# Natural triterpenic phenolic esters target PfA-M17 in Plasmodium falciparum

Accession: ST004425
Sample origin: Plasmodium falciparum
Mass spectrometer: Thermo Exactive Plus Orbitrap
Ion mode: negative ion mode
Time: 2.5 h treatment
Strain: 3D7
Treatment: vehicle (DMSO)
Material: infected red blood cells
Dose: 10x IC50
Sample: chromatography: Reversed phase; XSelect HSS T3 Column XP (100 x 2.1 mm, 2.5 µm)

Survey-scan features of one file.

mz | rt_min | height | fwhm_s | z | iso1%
174.946 | 7.16 | 1.0e6 | 7 | - | -
98.973 | 7.16 | 4.0e5 | 2 | - | -
314.904 | 7.17 | 1.3e6 | 4 | - | -
89.024 | 7.17 | 7.2e5 | 6 | - | -
196.949 | 7.17 | 1.9e6 | 2 | - | -
412.880 | 7.17 | 1.4e6 | 4 | - | -
510.856 | 7.17 | 8.0e5 | 5 | - | -
196.894 | 7.17 | 5.1e5 | 6 | - | -
220.942 | 7.18 | 1.1e6 | 3 | - | -
158.924 | 7.18 | 4.4e5 | 2 | - | -
608.833 | 7.18 | 4.0e5 | 4 | - | -
166.972 | 7.18 | 3.7e5 | 6 | - | -
116.928 | 7.20 | 1.5e6 | 5 | - | -
496.861 | 7.20 | 4.7e5 | 6 | - | -
139.979 | 7.21 | 1.2e6 | 8 | - | -
490.879 | 7.24 | 6.0e5 | 7 | - | -
177.939 | 7.24 | 3.9e5 | 6 | - | -
204.123 | 7.24 | 3.8e5 | 5 | - | -
156.990 | 7.25 | 3.4e6 | 4 | - | -
178.939 | 7.25 | 1.9e6 | 6 | - | -
195.949 | 7.25 | 1.5e6 | 6 | - | -
158.924 | 7.25 | 1.3e6 | 6 | - | -
132.946 | 7.26 | 8.8e5 | 7 | - | -
537.736 | 7.26 | 4.3e5 | 6 | - | -
684.827 | 7.27 | 2.2e6 | 7 | - | -
782.804 | 7.27 | 4.4e5 | 6 | - | -
195.021 | 7.28 | 1.1e6 | 6 | - | -
194.558 | 7.28 | 4.1e5 | 3 | - | -
178.972 | 7.30 | 7.1e5 | 2 | - | -
141.016 | 7.30 | 6.8e5 | 2 | - | -
96.996 | 7.32 | 4.3e5 | 2 | - | -
261.027 | 7.32 | 4.2e5 | 7 | - | -
289.212 | 7.33 | 1.5e6 | 5 | 1 | 17
110.975 | 7.33 | 7.1e5 | 3 | - | -
280.238 | 7.33 | 6.4e5 | 5 | 1 | 24
144.967 | 7.33 | 3.8e5 | 6 | - | -
273.217 | 7.33 | 3.6e5 | 5 | - | -
96.975 | 7.34 | 4.5e5 | 3 | - | -
174.956 | 7.35 | 7.4e5 | 3 | - | -
327.167 | 7.35 | 6.4e5 | 4 | 1 | 14
142.971 | 7.36 | 1.0e6 | 7 | - | -
198.917 | 7.36 | 8.8e5 | 2 | - | -
96.943 | 7.36 | 5.4e5 | 6 | - | -
208.951 | 7.36 | 5.0e5 | 6 | - | -
300.907 | 7.36 | 4.9e5 | 13 | - | -
220.942 | 7.37 | 2.6e6 | 5 | - | -
139.979 | 7.37 | 1.6e6 | 6 | 1 | 19
187.000 | 7.37 | 1.3e6 | 7 | - | -
510.856 | 7.37 | 1.0e6 | 5 | - | -
608.833 | 7.37 | 6.2e5 | 5 | - | -
219.945 | 7.37 | 5.9e5 | 5 | - | -
121.969 | 7.37 | 5.7e5 | 6 | - | -
193.034 | 7.37 | 5.1e5 | 7 | - | -
222.937 | 7.37 | 5.1e5 | 6 | - | -
231.097 | 7.37 | 2.7e6 | 5 | 1 | 10
122.965 | 7.37 | 1.8e6 | 6 | - | -
88.003 | 7.37 | 4.8e5 | 5 | - | -
412.880 | 7.38 | 1.9e6 | 5 | - | -
231.017 | 7.38 | 1.2e6 | 7 | 1 | 6
272.932 | 7.38 | 4.2e5 | 6 | - | -
314.904 | 7.39 | 3.6e6 | 5 | - | -
89.024 | 7.39 | 3.2e6 | 5 | 1 | 4
174.946 | 7.39 | 3.0e6 | 5 | - | -
198.917 | 7.39 | 1.6e6 | 3 | - | -
454.974 | 7.39 | 1.1e6 | 3 | 1 | 7
121.031 | 7.39 | 5.3e5 | 6 | - | -
174.956 | 7.40 | 1.4e6 | 4 | - | -
155.001 | 7.40 | 1.4e6 | 5 | - | -
158.118 | 7.40 | 1.0e6 | 5 | 1 | 8
119.034 | 7.40 | 9.9e5 | 18 | - | -
201.016 | 7.40 | 9.1e5 | 4 | - | -
260.974 | 7.40 | 9.0e5 | 3 | - | -
164.956 | 7.40 | 8.9e5 | 4 | - | -
402.090 | 7.40 | 8.8e5 | 3 | 1 | 14
274.103 | 7.40 | 8.6e5 | 4 | 1 | 14
219.086 | 7.40 | 8.1e5 | 5 | 1 | 8
202.144 | 7.40 | 7.4e5 | 5 | 1 | 11
128.035 | 7.40 | 6.7e5 | 7 | - | -
298.930 | 7.40 | 6.6e5 | 3 | - | -
237.090 | 7.40 | 5.7e5 | 5 | - | -
146.045 | 7.40 | 5.5e5 | 5 | - | -
378.979 | 7.40 | 5.0e5 | 3 | - | -
228.159 | 7.40 | 3.9e5 | 6 | 1 | 15
172.133 | 7.40 | 3.9e5 | 7 | - | -
132.946 | 7.41 | 3.7e6 | 2 | - | -
304.113 | 7.41 | 3.3e6 | 3 | 1 | 10
103.040 | 7.41 | 2.8e6 | 4 | 1 | 5
127.001 | 7.41 | 6.7e5 | 4 | - | -
341.024 | 7.41 | 5.9e5 | 3 | - | -
223.019 | 7.42 | 8.3e5 | 4 | 1 | 6
252.904 | 7.42 | 3.7e5 | 6 | - | -
154.927 | 7.43 | 3.0e6 | 4 | - | -
156.924 | 7.43 | 9.9e5 | 4 | - | -
321.230 | 7.43 | 8.9e5 | 4 | 1 | 17
211.073 | 7.43 | 8.7e5 | 4 | 1 | 9
197.057 | 7.43 | 4.8e5 | 4 | - | -
266.151 | 7.43 | 4.0e5 | 3 | 1 | 11
87.045 | 7.44 | 4.0e6 | 3 | - | -
216.091 | 7.44 | 2.6e6 | 4 | 1 | 8
134.943 | 7.44 | 1.6e6 | 5 | - | -
